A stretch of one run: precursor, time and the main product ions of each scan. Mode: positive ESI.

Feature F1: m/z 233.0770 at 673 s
x 77.0377 int 8
x 105.0349 int 6
x 140.9131 int 6
x 151.9046 int 6
x 155.9756 int 10
x 184.9364 int 9
x 186.9329 int 6
x 188.9244 int 11
x 194.9761 int 6
x 196.9939 int 10
x 198.0012 int 7
x 203.9832 int 6
x 209.2297 int 6
x 209.9402 int 7
x 211.9372 int 29
x 214.0559 int 6
x 215.0245 int 9
x 221.9073 int 7
x 225.9084 int 8
x 228.9743 int 9
x 229.9520 int 14
x 233.0774 int 100

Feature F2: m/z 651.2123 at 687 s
x 337.0314 int 2
x 337.1038 int 100
x 338.1087 int 22
x 339.1093 int 11
x 342.8564 int 3
x 378.8558 int 2
x 468.7080 int 2
x 471.6978 int 2
x 488.0266 int 2
x 491.6867 int 2
x 512.6655 int 3
x 523.7395 int 3
x 550.7127 int 3
x 553.7705 int 3
x 564.7954 int 3
x 566.7286 int 2
x 581.8627 int 2
x 593.3509 int 2
x 601.7907 int 2

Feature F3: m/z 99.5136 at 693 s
x 77.9979 int 23
x 87.0033 int 64
x 89.9609 int 17
x 96.0089 int 100
x 97.0111 int 20
x 98.0067 int 21

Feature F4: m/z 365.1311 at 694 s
x 149.0163 int 4
x 159.0053 int 3
x 164.0768 int 3
x 207.0138 int 3
x 240.8531 int 3
x 244.9851 int 3
x 249.8697 int 4
x 267.8700 int 3
x 278.9686 int 3
x 285.8930 int 3
x 294.9075 int 3
x 300.8887 int 4
x 311.2595 int 3
x 312.1286 int 3
x 312.8016 int 3
x 316.8654 int 3
x 318.8888 int 3
x 329.8418 int 4
x 336.8926 int 4
x 341.3846 int 6
x 342.3464 int 4
x 365.1360 int 100

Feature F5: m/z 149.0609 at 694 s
x 78.9976 int 2
x 105.0341 int 21
x 119.9492 int 2
x 120.0810 int 2
x 121.9615 int 2
x 124.9678 int 2
x 134.0368 int 2
x 135.1091 int 7
x 149.0592 int 100

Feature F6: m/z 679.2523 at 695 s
x 90.9770 int 7
x 106.0239 int 8
x 332.7728 int 7
x 337.0788 int 10
x 337.1088 int 33
x 338.1122 int 16
x 365.1386 int 100
x 365.1879 int 9
x 366.1349 int 36
x 367.1473 int 23
x 403.7466 int 8
x 404.8351 int 8
x 416.8221 int 11
x 437.1785 int 7
x 447.7447 int 6
x 528.7581 int 8
x 533.2667 int 8
x 546.8273 int 7
x 580.0052 int 8
x 586.6860 int 7
x 593.8213 int 7
x 649.9376 int 7

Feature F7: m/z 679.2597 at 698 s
x 270.8360 int 5
x 337.1061 int 36
x 338.1058 int 31
x 339.1126 int 10
x 365.0757 int 6
x 365.1337 int 100
x 366.1367 int 14
x 367.1496 int 6
x 462.7111 int 5
x 475.7134 int 5
x 480.6613 int 5
x 516.7418 int 6
x 540.1880 int 7
x 586.0892 int 6
x 586.6244 int 8
x 595.7443 int 10
x 631.7122 int 5
x 638.7363 int 5
x 667.7185 int 5
x 676.9523 int 6

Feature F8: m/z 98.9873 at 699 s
x 87.0061 int 52
x 96.0095 int 40
x 97.0096 int 6
x 97.0263 int 5
x 98.9840 int 100

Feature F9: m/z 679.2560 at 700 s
x 242.9315 int 5
x 337.1024 int 26
x 338.1060 int 7
x 351.9207 int 4
x 360.1234 int 6
x 362.9075 int 5
x 365.1349 int 100
x 366.1292 int 12
x 367.1360 int 7
x 404.7664 int 4
x 409.8883 int 6
x 439.6845 int 5
x 497.7634 int 6
x 542.3743 int 4
x 549.2786 int 4
x 589.0498 int 6
x 590.8358 int 6
x 595.4728 int 5
x 614.6847 int 6
x 617.0002 int 4
x 626.5778 int 5
x 640.6508 int 4

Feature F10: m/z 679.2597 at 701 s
x 105.0354 int 17
x 243.1085 int 7
x 334.9034 int 5
x 337.0409 int 7
x 337.1066 int 88
x 339.1200 int 18
x 365.1339 int 100
x 366.1363 int 31
x 367.1354 int 5
x 450.9563 int 6
x 452.8047 int 6
x 504.7117 int 7
x 526.6530 int 7
x 542.2847 int 5
x 588.6653 int 6
x 651.5565 int 6
x 660.5511 int 5

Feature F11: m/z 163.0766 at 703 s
x 77.0374 int 6
x 98.9909 int 7
x 105.0348 int 14
x 106.0365 int 8
x 113.9721 int 7
x 117.9693 int 5
x 131.9725 int 5
x 139.9805 int 12
x 146.9626 int 5
x 157.9760 int 6
x 163.0754 int 100

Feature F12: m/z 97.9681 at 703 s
x 77.9986 int 32
x 95.9832 int 44
x 96.0113 int 100
x 96.0750 int 34

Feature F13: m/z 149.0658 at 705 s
x 95.0506 int 17
x 105.0326 int 100
x 121.0286 int 9
x 127.0028 int 10
x 132.0063 int 7
x 135.1025 int 10
x 142.9869 int 9

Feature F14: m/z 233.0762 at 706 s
x 105.0143 int 5
x 105.0349 int 24
x 131.9737 int 7
x 142.9952 int 4
x 154.9882 int 6
x 188.9226 int 5
x 197.0102 int 14
x 201.9437 int 12
x 209.0712 int 7
x 211.9379 int 5
x 215.0211 int 7
x 225.9778 int 6
x 233.0787 int 100

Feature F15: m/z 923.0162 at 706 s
x 185.9521 int 5
x 245.9383 int 6
x 247.9287 int 10
x 248.9147 int 4
x 250.9108 int 8
x 256.9662 int 5
x 320.9218 int 4
x 321.9275 int 13
x 339.9407 int 5
x 341.9325 int 12
x 433.9434 int 5
x 453.9502 int 7
x 545.9576 int 5
x 565.9705 int 13
x 566.9565 int 4
x 657.9721 int 5
x 675.9854 int 6
x 677.9758 int 28
x 678.9772 int 9
x 789.9885 int 48
x 790.9940 int 5
x 923.0123 int 100

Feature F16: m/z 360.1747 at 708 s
x 105.0327 int 12
x 114.9839 int 3
x 127.0383 int 7
x 163.0748 int 100
x 164.0736 int 12
x 206.9361 int 4
x 223.8846 int 4
x 230.9960 int 6
x 261.9822 int 4
x 263.9801 int 6
x 283.0275 int 3
x 306.8384 int 6
x 323.8469 int 6
x 326.9460 int 3
x 327.6897 int 3
x 335.1275 int 5
x 336.8476 int 3
x 344.8546 int 4

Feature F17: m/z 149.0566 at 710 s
x 77.0373 int 13
x 105.0343 int 100
x 120.0844 int 7
x 130.0063 int 6
x 134.0974 int 7
x 135.0476 int 7
x 135.0769 int 7
x 146.0385 int 7

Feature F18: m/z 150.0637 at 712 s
x 89.0583 int 23
x 105.0330 int 77
x 113.9665 int 32
x 132.0026 int 15
x 133.9565 int 14
x 134.0908 int 19
x 134.1063 int 18
x 135.1045 int 46
x 140.9495 int 17
x 150.0632 int 100

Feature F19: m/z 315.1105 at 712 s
x 105.0340 int 13
x 149.0603 int 100
x 150.0627 int 17

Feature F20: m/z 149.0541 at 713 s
x 95.0517 int 8
x 104.0083 int 9
x 105.0330 int 100
x 105.9577 int 8
x 114.0974 int 5
x 122.0146 int 8
x 125.0167 int 11
x 130.0089 int 9
x 132.0011 int 12
x 135.0961 int 9
x 137.9562 int 8
x 138.0948 int 9
x 145.0087 int 6

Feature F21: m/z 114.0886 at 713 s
x 90.9472 int 100
x 100.9461 int 27
x 108.9585 int 45
x 109.9566 int 14

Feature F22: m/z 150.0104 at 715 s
x 77.0401 int 13
x 89.0577 int 14
x 105.0317 int 100
x 106.0371 int 46
x 117.0099 int 13
x 117.0586 int 16
x 122.0194 int 32
x 134.0930 int 18
x 135.0727 int 18
x 135.1057 int 34
x 140.0321 int 16

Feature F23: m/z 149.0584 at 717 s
x 105.0333 int 14
x 105.9719 int 2
x 106.0368 int 1
x 116.9858 int 1
x 122.0196 int 1
x 134.0375 int 2
x 135.1031 int 3
x 149.0586 int 100

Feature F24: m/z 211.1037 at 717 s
x 84.9588 int 13
x 85.0981 int 6
x 105.0342 int 23
x 106.0399 int 8
x 133.1003 int 6
x 144.0073 int 9
x 149.0582 int 100
x 150.0634 int 11
x 152.9025 int 5
x 168.9542 int 5
x 170.9124 int 4
x 174.9775 int 4
x 175.9198 int 5
x 188.9230 int 9
x 193.1620 int 4
x 193.9276 int 5
x 195.1147 int 5

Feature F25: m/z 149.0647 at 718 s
x 105.0333 int 100
x 106.0377 int 6
x 112.0321 int 10
x 122.0894 int 7
x 130.0863 int 7
x 130.9705 int 11
x 147.0480 int 8

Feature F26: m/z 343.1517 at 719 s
x 105.0329 int 26
x 106.0310 int 4
x 136.9346 int 4
x 163.0743 int 100
x 163.1459 int 3
x 164.0785 int 19
x 204.0326 int 3
x 229.0634 int 4
x 230.0821 int 3
x 278.8844 int 2
x 281.1250 int 3
x 296.8574 int 3
x 302.9779 int 6
x 313.0645 int 3
x 319.0703 int 3

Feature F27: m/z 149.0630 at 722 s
x 105.0333 int 100
x 120.0727 int 5
x 135.1018 int 19
x 143.9734 int 7

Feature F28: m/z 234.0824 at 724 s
x 105.0324 int 17
x 106.0374 int 21
x 162.9083 int 24
x 188.9278 int 31
x 193.9293 int 16
x 197.0171 int 16
x 206.9375 int 16
x 211.9400 int 100
x 211.9650 int 20
x 217.1058 int 15
x 225.0579 int 27
x 229.9412 int 30
x 234.0814 int 72

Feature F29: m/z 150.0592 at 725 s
x 105.0327 int 99
x 106.0372 int 26
x 108.9886 int 14
x 126.9768 int 14
x 126.9949 int 12
x 128.0155 int 10
x 131.0846 int 16
x 134.0926 int 9
x 135.0816 int 10
x 135.1050 int 53
x 139.0489 int 17
x 140.0003 int 15
x 150.0616 int 100

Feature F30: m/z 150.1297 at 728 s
x 105.0338 int 41
x 106.0351 int 5
x 120.0765 int 2
x 123.9736 int 3
x 128.0211 int 5
x 133.9238 int 3
x 134.1011 int 4
x 135.1096 int 18
x 144.9708 int 4
x 147.0244 int 4
x 150.1276 int 100

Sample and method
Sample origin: Homo sapiens
MS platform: maXis
Material: feces
Title: Danone fermentation study
Repository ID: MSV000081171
